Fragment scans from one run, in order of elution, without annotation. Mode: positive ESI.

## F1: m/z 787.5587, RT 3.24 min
(309.2102;211)
(383.2434;136)
(401.2556;61)
(443.1885;22)
(443.2643;844)
(503.1924;35)
(635.4821;69)
(653.4860;65)
(653.5052;60)
(667.5112;43)
(727.4488;28)
(727.5039;41)
(727.5330;139)
(727.5581;140)
(787.5559;1000)

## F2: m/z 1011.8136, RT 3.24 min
(309.2080;31)
(635.5068;16)
(653.5037;23)
(667.5142;712)
(727.5405;106)
(1011.8081;1000)

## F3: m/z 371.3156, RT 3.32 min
(55.0577;32)
(57.0736;11)
(59.0628;304)
(71.0873;52)
(83.0489;35)
(88.1136;62)
(89.1131;9)
(101.0224;29)
(101.0633;57)
(111.0407;189)
(128.9545;32)
(129.0534;419)
(147.0600;12)
(147.0674;46)
(191.1124;26)
(241.1821;118)
(259.1948;237)
(268.9796;117)
(270.3150;323)
(354.3286;80)
(354.3499;80)
(371.3116;1000)

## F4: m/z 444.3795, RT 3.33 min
(59.0630;380)
(102.1275;23)
(132.1395;12)
(185.1114;10)
(185.1210;29)
(270.3135;46)
(309.2081;56)
(310.2126;82)
(323.2175;25)
(324.2240;49)
(324.2352;13)
(363.2940;27)
(383.9544;21)
(384.2767;14)
(395.3186;21)
(427.3058;15)
(427.3762;51)
(444.3780;1000)

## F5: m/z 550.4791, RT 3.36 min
(140.1445;22)
(270.3148;599)
(271.3186;974)
(272.3211;543)
(280.0922;30)
(490.2344;26)
(490.2605;33)
(550.4768;1000)

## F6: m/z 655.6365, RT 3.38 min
(270.3138;289)
(353.1877;29)
(582.2814;71)
(638.3326;1000)
(655.6337;171)

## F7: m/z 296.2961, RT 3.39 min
(121.0277;29)
(149.0226;1000)
(205.0850;200)
(279.1588;224)
(296.2931;200)

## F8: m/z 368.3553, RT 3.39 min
(59.0655;39)
(71.0882;17)
(85.0559;19)
(85.0640;56)
(88.1108;150)
(89.1163;50)
(89.1251;13)
(102.0928;34)
(239.1571;42)
(308.3245;125)
(310.3058;36)
(310.3500;95)
(323.3232;49)
(340.3754;37)
(350.3744;120)
(368.3520;1000)

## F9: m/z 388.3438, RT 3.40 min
(55.0577;36)
(57.0751;31)
(71.0883;26)
(83.0500;24)
(101.0217;22)
(101.0595;72)
(111.0422;74)
(129.0530;339)
(147.0632;79)
(241.1777;124)
(259.1885;212)
(296.3224;25)
(309.2768;23)
(332.1977;24)
(371.2265;124)
(371.2392;28)
(371.3156;1000)
(388.3490;314)

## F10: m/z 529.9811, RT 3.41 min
(58.0666;21)
(140.1399;53)
(256.2619;494)
(257.2787;21)
(409.2755;12)
(417.2860;32)
(417.8543;19)
(473.9142;83)
(473.9332;55)
(529.9816;1000)

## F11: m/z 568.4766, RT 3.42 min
(133.0866;31)
(284.2948;1000)
(285.1675;88)
(285.2969;989)
(551.4434;183)
(551.4755;51)
(568.4755;755)

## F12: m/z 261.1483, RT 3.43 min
(98.9760;1000)
(99.9764;334)
(133.0786;67)
(140.0035;183)
(141.0029;287)
(141.0416;92)
(142.0761;92)
(158.0138;73)
(158.9977;177)
(159.0309;67)
(159.9965;385)
(160.0369;294)
(178.0652;181)
(200.0553;55)
(201.0176;96)
(201.0631;487)
(219.0910;86)
(220.0578;50)
(220.1065;115)
(226.1086;58)
(243.1264;90)
(244.1679;242)

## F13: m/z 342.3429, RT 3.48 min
(59.0637;113)
(282.3108;34)
(284.2967;138)
(301.1413;1000)
(324.3236;24)
(324.3582;37)
(325.3065;68)
(342.3412;124)

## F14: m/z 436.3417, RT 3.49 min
(57.0717;36)
(59.0715;18)
(111.1181;17)
(113.1388;17)
(149.0235;348)
(160.9892;20)
(167.0343;55)
(167.1020;28)
(227.2428;24)
(261.0527;17)
(261.1451;26)
(279.1574;80)
(375.9938;21)
(377.1348;171)
(377.1511;62)
(391.2858;431)
(395.1076;111)
(419.2978;33)
(419.3326;22)
(419.3616;104)
(419.3780;255)
(436.3465;1000)

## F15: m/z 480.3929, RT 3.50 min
(88.1140;521)
(89.1154;188)
(89.1253;24)
(90.0930;16)
(90.1211;32)
(133.0843;58)
(167.9934;143)
(239.1460;39)
(281.0500;56)
(439.3154;52)
(462.2325;54)
(462.4146;54)
(463.3105;54)
(463.3975;485)
(463.4200;27)
(480.3979;1000)

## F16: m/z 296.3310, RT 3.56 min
(121.0294;28)
(149.0233;804)
(205.0855;147)
(279.1584;165)
(296.3316;1000)

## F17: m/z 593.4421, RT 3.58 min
(89.0604;42)
(133.0854;56)
(141.1666;7)
(161.1278;11)
(177.1076;16)
(243.1490;13)
(265.1710;24)
(279.1620;17)
(284.2851;18)
(296.3293;330)
(298.3117;75)
(298.3240;11)
(310.3020;17)
(341.3475;33)
(385.3699;8)
(450.2733;18)
(564.3522;20)
(584.9249;204)
(591.5538;10)
(593.4432;1000)

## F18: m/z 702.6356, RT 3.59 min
(312.2755;23)
(312.3618;1000)
(702.6426;270)

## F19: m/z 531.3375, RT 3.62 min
(58.0685;14)
(59.0624;67)
(119.0860;7)
(140.1446;34)
(141.1462;15)
(413.2645;31)
(418.2855;6)
(470.9850;9)
(471.0754;12)
(473.2653;6)
(474.9002;24)
(474.9314;45)
(474.9433;6)
(475.4094;9)
(490.2416;21)
(513.3846;6)
(513.4134;6)
(514.4437;6)
(522.8914;12)
(531.3339;1000)

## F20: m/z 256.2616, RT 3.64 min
(55.0607;16)
(57.0710;25)
(59.0518;16)
(69.0710;29)
(83.0879;30)
(84.0813;58)
(84.0866;21)
(85.0426;9)
(95.0863;9)
(105.0335;64)
(113.9560;10)
(127.0854;13)
(154.1198;23)
(154.9829;93)
(163.0749;210)
(183.1060;25)
(214.1647;14)
(221.1634;28)
(239.1261;61)
(239.1363;28)
(239.1501;49)
(256.2640;1000)

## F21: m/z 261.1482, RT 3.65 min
(98.9700;263)
(98.9753;657)
(99.9784;528)
(107.0519;638)
(135.0766;205)
(141.0048;209)
(159.0055;111)
(159.0280;1000)
(159.9984;111)
(160.0336;334)
(163.1101;225)
(177.0715;469)
(201.0550;250)
(220.0617;392)
(261.1503;712)

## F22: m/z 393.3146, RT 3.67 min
(57.0732;41)
(58.0773;31)
(71.0844;47)
(72.0899;22)
(113.1378;28)
(114.1349;27)
(121.0264;36)
(149.0228;1000)
(150.0265;973)
(151.0282;554)
(167.0352;121)
(168.0364;159)
(169.0381;69)
(262.1568;21)
(263.1624;67)
(280.1610;83)
(280.1746;49)
(281.1620;138)
(281.1809;59)
(333.0223;24)
(376.2651;287)
(376.3660;26)

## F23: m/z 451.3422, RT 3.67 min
(59.0626;1000)
(60.0664;161)
(60.0765;25)
(301.1393;56)
(392.2812;127)
(433.3942;200)

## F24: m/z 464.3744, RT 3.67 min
(59.0601;8)
(74.0984;362)
(88.1120;94)
(298.3023;9)
(341.0113;28)
(363.2645;19)
(376.3564;10)
(382.3149;19)
(404.3658;50)
(423.3234;31)
(429.0688;10)
(429.1097;10)
(429.3597;144)
(447.2781;21)
(447.2970;16)
(447.3602;32)
(464.3788;1000)

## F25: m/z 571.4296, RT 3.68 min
(69.0716;15)
(89.0608;34)
(133.0850;76)
(155.1861;8)
(177.1039;85)
(293.2065;62)
(353.2199;46)
(397.2477;48)
(413.2672;270)
(536.1615;42)
(562.9133;190)
(562.9544;43)
(571.4309;1000)

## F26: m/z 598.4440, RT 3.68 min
(299.3161;69)
(301.0787;28)
(301.1413;1000)
(320.2846;29)
(320.2975;72)
(538.2781;37)
(598.4493;279)

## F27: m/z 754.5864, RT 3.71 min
(296.3348;23)
(297.3286;90)
(298.3146;107)
(298.3469;1000)
(401.2267;342)
(413.2563;25)
(457.2839;656)
(458.2933;43)
(476.3226;22)

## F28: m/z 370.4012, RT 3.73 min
(57.0768;10)
(59.0626;132)
(59.0848;16)
(68.0571;17)
(88.1136;32)
(253.2833;43)
(310.3004;24)
(312.3281;48)
(324.3318;24)
(325.3268;383)
(335.2585;25)
(335.3271;99)
(352.4008;177)
(353.3146;13)
(353.3421;296)
(370.4014;1000)

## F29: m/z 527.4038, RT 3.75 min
(71.0640;55)
(71.0730;11)
(89.0600;55)
(117.0946;9)
(133.0857;54)
(155.1017;48)
(177.1037;28)
(177.1161;17)
(221.1349;39)
(221.1525;13)
(265.1638;53)
(341.3429;32)
(384.2344;64)
(503.3073;10)
(510.3696;39)
(518.8871;371)
(527.4032;1000)

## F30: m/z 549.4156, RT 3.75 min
(89.0588;75)
(133.0829;55)
(159.1423;20)
(160.9914;41)
(204.9805;137)
(270.2901;39)
(270.3167;118)
(271.3197;79)
(273.1234;79)
(317.1057;415)
(317.1180;171)
(341.3319;30)
(377.1130;62)
(377.1295;62)
(386.3495;188)
(489.0277;35)
(489.2507;1000)
(540.8980;223)

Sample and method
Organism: Mus musculus
Study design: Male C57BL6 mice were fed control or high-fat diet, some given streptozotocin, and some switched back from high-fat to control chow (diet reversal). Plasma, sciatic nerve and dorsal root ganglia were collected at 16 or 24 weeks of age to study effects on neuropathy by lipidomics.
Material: dorsal root ganglia
Time: 16 weeks of age
Treatment: high-fat diet
Strain: C57BL/6
Project: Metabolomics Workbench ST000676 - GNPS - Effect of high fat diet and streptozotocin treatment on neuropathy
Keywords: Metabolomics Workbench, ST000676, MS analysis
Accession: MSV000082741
